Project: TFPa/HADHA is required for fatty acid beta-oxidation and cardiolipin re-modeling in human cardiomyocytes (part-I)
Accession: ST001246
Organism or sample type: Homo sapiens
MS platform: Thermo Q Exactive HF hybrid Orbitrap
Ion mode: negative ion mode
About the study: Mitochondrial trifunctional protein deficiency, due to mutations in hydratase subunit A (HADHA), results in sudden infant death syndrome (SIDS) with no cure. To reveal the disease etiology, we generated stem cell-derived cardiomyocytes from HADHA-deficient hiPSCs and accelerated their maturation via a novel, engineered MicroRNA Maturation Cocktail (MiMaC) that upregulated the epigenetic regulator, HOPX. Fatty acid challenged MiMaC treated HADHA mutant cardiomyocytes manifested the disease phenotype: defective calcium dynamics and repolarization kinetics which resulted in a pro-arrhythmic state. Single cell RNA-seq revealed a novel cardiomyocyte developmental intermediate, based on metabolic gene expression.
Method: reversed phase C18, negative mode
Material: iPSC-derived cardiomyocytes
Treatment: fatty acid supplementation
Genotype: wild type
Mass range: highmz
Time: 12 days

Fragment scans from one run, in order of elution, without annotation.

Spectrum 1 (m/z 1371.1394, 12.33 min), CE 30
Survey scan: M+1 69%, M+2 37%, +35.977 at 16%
114.9861,11%
129.1326,11%
131.0885,16%
200.0338,12%
304.2282,31%
541.9263,11%
560.9603,12%
984.7394,19%
1138.1058,13%
1239.0450,100%

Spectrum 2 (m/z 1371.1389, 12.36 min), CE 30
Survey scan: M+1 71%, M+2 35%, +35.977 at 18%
121.0868,7%
131.0890,7%
293.1229,8%
304.2417,39%
711.3416,9%
711.8557,7%
984.7497,15%
1238.0072,10%
1239.0430,100%

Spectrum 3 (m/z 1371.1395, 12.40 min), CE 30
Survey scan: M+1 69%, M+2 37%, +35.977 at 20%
74.0357,9%
97.0247,8%
131.0889,11%
304.2498,52%
340.8539,10%
657.9742,10%
713.0477,12%
747.0023,10%
928.3469,10%
959.7502,9%
1139.7616,10%
1239.0458,100%

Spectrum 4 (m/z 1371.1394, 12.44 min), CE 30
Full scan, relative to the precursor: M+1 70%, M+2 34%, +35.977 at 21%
77.0426,16%
131.0886,16%
299.2814,18%
304.2420,95%
960.4839,16%
1239.0256,100%

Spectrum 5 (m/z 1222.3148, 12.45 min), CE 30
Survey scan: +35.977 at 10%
250.0004,7%
304.2623,11%
646.2180,7%
850.2477,7%
903.7753,8%
1094.9459,8%
1222.3070,100%
